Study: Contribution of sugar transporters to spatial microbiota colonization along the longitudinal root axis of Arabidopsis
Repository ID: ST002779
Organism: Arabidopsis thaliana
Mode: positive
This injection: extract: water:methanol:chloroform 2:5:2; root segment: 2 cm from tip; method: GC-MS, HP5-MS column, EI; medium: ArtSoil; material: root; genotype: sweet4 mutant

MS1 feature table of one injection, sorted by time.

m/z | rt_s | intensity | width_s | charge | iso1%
171.0 | 1271 | 2.4e3 | 3 | - | -
138.0 | 1271 | 1.8e3 | 2 | - | -
128.0 | 1271 | 1.5e3 | 3 | - | -
140.0 | 1271 | 1.3e3 | 3 | - | -
340.2 | 1271 | 1.3e3 | 2 | - | -
158.0 | 1271 | 1.3e3 | 5 | - | -
184.0 | 1271 | 1.3e3 | 4 | - | -
155.0 | 1271 | 1.2e3 | 6 | - | -
341.2 | 1272 | 9.8e3 | 3 | 1 | 28
111.1 | 1272 | 9.4e3 | 3 | - | -
129.0 | 1272 | 7.9e3 | 3 | - | -
213.1 | 1272 | 6.4e3 | 2 | 1 | 21
247.1 | 1272 | 6.2e3 | 2 | 1 | 21
132.0 | 1272 | 6.1e3 | 3 | - | -
159.0 | 1272 | 5.7e3 | 2 | - | -
95.1 | 1272 | 5.3e3 | 3 | - | -
112.1 | 1272 | 4.6e3 | 3 | - | -
81.1 | 1272 | 4.3e3 | 3 | - | -
109.1 | 1272 | 3.7e3 | 3 | - | -
82.0 | 1272 | 3.6e3 | 3 | - | -
228.1 | 1272 | 2.7e3 | 2 | - | -
497.4 | 1272 | 2.3e3 | 2 | - | -
125.0 | 1272 | 2.2e3 | 4 | - | -
116.0 | 1272 | 2.1e3 | 3 | - | -
68.0 | 1272 | 1.5e3 | 3 | - | -
356.2 | 1272 | 1.4e3 | 3 | - | -
124.0 | 1272 | 1.2e3 | 3 | - | -
498.3 | 1272 | 1.2e3 | 2 | 1 | 26
91.0 | 1272 | 3.7e3 | 4 | - | -
157.0 | 1272 | 2.9e3 | 3 | - | -
137.0 | 1272 | 1.6e3 | 3 | - | -
141.0 | 1272 | 1.5e3 | 5 | - | -
257.1 | 1272 | 1.3e3 | 3 | 1 | 29
67.0 | 1272 | 2.9e3 | 5 | - | -
165.0 | 1272 | 2.1e3 | 38 | - | -
121.0 | 1272 | 1.6e3 | 3 | - | -
156.0 | 1272 | 4.1e3 | 3 | - | -
126.0 | 1272 | 2.9e3 | 45 | - | -
395.4 | 1272 | 2.0e3 | 2 | 1 | 35
86.0 | 1272 | 1.2e3 | 3 | - | -
414.3 | 1273 | 2.1e3 | 2 | - | -
415.1 | 1273 | 1.2e3 | 2 | 1 | 39
185.1 | 1273 | 7.9e3 | 2 | 1 | 17
325.2 | 1273 | 2.5e3 | 3 | - | -
110.0 | 1273 | 2.5e3 | 3 | - | -
151.0 | 1273 | 1.3e3 | 5 | - | -
324.2 | 1273 | 3.0e3 | 2 | - | -
169.1 | 1273 | 1.4e3 | 2 | - | -
156.9 | 1277 | 1.2e3 | 5 | - | -
204.1 | 1284 | 3.7e3 | 3 | - | -
239.0 | 1284 | 2.1e3 | 2 | 1 | 23
145.0 | 1287 | 3.6e3 | 2 | - | -
371.1 | 1287 | 2.8e3 | 2 | 1 | 34
87.0 | 1287 | 2.5e3 | 9 | - | -
369.1 | 1288 | 1.1e4 | 2 | - | -
267.0 | 1288 | 1.0e4 | 2 | - | -
327.0 | 1288 | 8.6e3 | 2 | - | -
205.0 | 1288 | 5.2e3 | 2 | - | -
399.0 | 1288 | 3.1e3 | 2 | 1 | 42
339.0 | 1288 | 3.0e3 | 2 | - | -
280.1 | 1288 | 2.0e3 | 2 | - | -
344.0 | 1288 | 1.8e3 | 2 | - | -
413.0 | 1288 | 1.6e3 | 2 | 1 | 45
401.0 | 1288 | 6.8e3 | 2 | 1 | 40
265.0 | 1288 | 5.5e3 | 2 | - | -
267.9 | 1288 | 3.5e3 | 2 | - | -
403.0 | 1288 | 3.0e3 | 2 | 1 | 23
417.0 | 1288 | 2.5e3 | 2 | 1 | 27
475.0 | 1288 | 2.2e3 | 2 | 1 | 44
325.9 | 1288 | 2.0e3 | 2 | - | -
460.9 | 1288 | 2.0e3 | 2 | 1 | 47
577.1 | 1288 | 2.0e3 | 2 | 1 | 57
489.1 | 1288 | 2.0e3 | 2 | - | -
490.1 | 1288 | 1.2e3 | 2 | - | -
285.0 | 1288 | 1.1e3 | 2 | - | -
505.2 | 1288 | 6.7e3 | 2 | 1 | 35
415.0 | 1288 | 6.6e3 | 2 | 1 | 42
325.0 | 1288 | 4.8e3 | 2 | - | -
370.1 | 1288 | 4.4e3 | 2 | - | -
279.0 | 1288 | 4.1e3 | 2 | - | -
266.0 | 1288 | 2.5e3 | 2 | - | -
219.0 | 1288 | 2.3e3 | 3 | - | -
206.1 | 1288 | 2.3e3 | 1 | - | -
353.0 | 1288 | 1.5e3 | 2 | - | -
340.0 | 1288 | 1.2e3 | 2 | - | -
328.0 | 1288 | 2.7e3 | 3 | - | -
110.0 | 1291 | 1.1e3 | 20 | - | -
206.1 | 1297 | 1.8e3 | 2 | - | -
197.0 | 1297 | 7.7e3 | 2 | 1 | 18
205.0 | 1297 | 3.3e3 | 2 | - | -
243.0 | 1297 | 1.5e3 | 2 | - | -
216.0 | 1297 | 1.3e3 | 2 | - | -
433.2 | 1297 | 3.6e3 | 2 | 1 | 47
230.1 | 1297 | 2.8e3 | 2 | - | -
259.1 | 1297 | 2.7e3 | 2 | - | -
219.1 | 1297 | 2.5e3 | 2 | 1 | 24
143.0 | 1297 | 2.1e3 | 2 | 1 | 19
291.1 | 1297 | 1.3e3 | 2 | 1 | 26
541.1 | 1297 | 1.2e3 | 2 | 1 | 41
129.0 | 1297 | 9.0e3 | 2 | - | -
103.0 | 1297 | 6.4e3 | 3 | - | -
318.1 | 1297 | 6.0e3 | 2 | - | -
289.1 | 1297 | 4.1e3 | 2 | 1 | 26
305.1 | 1297 | 3.9e3 | 2 | - | -
293.1 | 1297 | 2.0e3 | 2 | 1 | 24
231.0 | 1297 | 2.0e3 | 2 | - | -
189.0 | 1297 | 1.9e3 | 4 | - | -
306.1 | 1297 | 1.7e3 | 2 | - | -
233.1 | 1297 | 1.6e3 | 2 | - | -
203.0 | 1297 | 1.2e3 | 3 | - | -
171.0 | 1297 | 1.1e3 | 2 | - | -
218.1 | 1298 | 6.7e3 | 2 | - | -
319.1 | 1298 | 2.8e3 | 2 | - | -
169.0 | 1298 | 1.7e3 | 2 | - | -
271.0 | 1298 | 1.5e3 | 3 | 1 | 28
156.9 | 1298 | 1.5e3 | 4 | - | -
320.1 | 1298 | 1.1e3 | 2 | - | -
96.9 | 1305 | 3.4e3 | 17 | - | -
221.1 | 1310 | 3.5e3 | 2 | - | -
295.0 | 1310 | 1.4e3 | 2 | - | -
243.1 | 1316 | 4.1e3 | 2 | - | -
203.0 | 1316 | 1.4e3 | 3 | - | -
170.0 | 1316 | 1.3e3 | 1 | - | -
244.1 | 1316 | 1.2e3 | 2 | - | -
271.1 | 1317 | 5.0e3 | 1 | 1 | 26
169.0 | 1317 | 4.5e3 | 2 | - | -
450.2 | 1317 | 2.6e3 | 2 | 1 | 40
88.9 | 1317 | 2.2e3 | 67 | - | -
309.1 | 1317 | 2.1e3 | 2 | 1 | 25
101.0 | 1317 | 1.8e3 | 5 | - | -
157.0 | 1317 | 1.7e3 | 6 | - | -
232.0 | 1317 | 1.4e3 | 2 | - | -
245.1 | 1317 | 1.6e3 | 2 | - | -
235.0 | 1317 | 1.4e3 | 2 | - | -
229.0 | 1317 | 1.4e3 | 2 | - | -
87.9 | 1318 | 1.2e3 | 5 | - | -
117.0 | 1318 | 5.6e3 | 4 | - | -
116.0 | 1319 | 1.5e3 | 5 | - | -
320.1 | 1319 | 1.4e3 | 2 | - | -
175.0 | 1319 | 1.2e3 | 7 | - | -
103.0 | 1319 | 8.0e3 | 5 | - | -
243.1 | 1319 | 2.4e3 | 2 | - | -
232.0 | 1319 | 1.3e3 | 2 | - | -
361.1 | 1319 | 5.8e3 | 2 | 1 | 33
305.1 | 1319 | 5.2e3 | 2 | - | -
230.1 | 1319 | 4.7e3 | 2 | - | -
319.1 | 1319 | 3.6e3 | 2 | - | -
219.0 | 1319 | 3.3e3 | 3 | - | -
293.1 | 1319 | 2.7e3 | 2 | - | -
231.1 | 1319 | 2.4e3 | 2 | - | -
143.0 | 1319 | 2.1e3 | 2 | - | -
190.0 | 1319 | 1.6e3 | 3 | - | -
104.0 | 1319 | 1.5e3 | 7 | - | -
291.1 | 1319 | 1.4e3 | 2 | - | -
333.1 | 1319 | 1.2e3 | 3 | - | -
435.2 | 1319 | 1.2e3 | 2 | - | -
129.0 | 1319 | 8.0e3 | 2 | - | -
218.1 | 1319 | 6.5e3 | 2 | - | -
318.1 | 1319 | 4.9e3 | 2 | - | -
433.2 | 1319 | 4.2e3 | 2 | - | -
189.0 | 1319 | 3.0e3 | 2 | - | -
434.2 | 1319 | 2.1e3 | 2 | - | -
306.1 | 1319 | 2.1e3 | 2 | - | -
307.1 | 1319 | 1.3e3 | 2 | - | -
344.1 | 1319 | 1.2e3 | 3 | - | -
229.0 | 1319 | 1.2e3 | 2 | - | -
67.0 | 1320 | 2.0e3 | 37 | - | -
183.1 | 1322 | 1.3e3 | 4 | - | -
157.9 | 1323 | 1.2e3 | 12 | - | -
110.0 | 1327 | 1.2e3 | 24 | - | -
354.2 | 1328 | 8.4e3 | 1 | - | -
205.0 | 1329 | 5.2e3 | 4 | - | -
339.0 | 1329 | 3.5e3 | 2 | 1 | 37
219.1 | 1329 | 3.1e3 | 4 | - | -
403.0 | 1329 | 2.4e3 | 3 | 1 | 34
450.2 | 1329 | 2.1e3 | 2 | - | -
267.0 | 1329 | 1.1e4 | 3 | - | -
369.1 | 1329 | 1.0e4 | 2 | 1 | 40
415.0 | 1329 | 6.9e3 | 2 | 1 | 40
401.0 | 1329 | 5.6e3 | 2 | 1 | 40
505.1 | 1329 | 5.0e3 | 2 | 1 | 40
279.0 | 1329 | 3.8e3 | 2 | - | -
266.0 | 1329 | 2.3e3 | 3 | - | -
460.9 | 1329 | 1.6e3 | 2 | 1 | 39
285.0 | 1329 | 1.2e3 | 3 | 1 | 26
163.9 | 1329 | 1.2e3 | 4 | - | -
265.0 | 1329 | 5.9e3 | 3 | - | -
325.0 | 1329 | 4.3e3 | 2 | - | -
268.0 | 1329 | 3.4e3 | 3 | - | -
145.0 | 1329 | 3.4e3 | 2 | - | -
328.0 | 1329 | 3.0e3 | 3 | - | -
399.0 | 1329 | 2.7e3 | 2 | 1 | 36
280.1 | 1329 | 2.1e3 | 2 | - | -
475.0 | 1329 | 2.0e3 | 2 | 1 | 49
577.2 | 1329 | 1.9e3 | 2 | 1 | 59
325.9 | 1329 | 1.7e3 | 2 | - | -
413.0 | 1329 | 1.7e3 | 2 | 1 | 45
235.0 | 1329 | 1.4e3 | 3 | - | -
353.0 | 1329 | 1.3e3 | 2 | - | -
417.1 | 1329 | 2.1e3 | 2 | 1 | 33
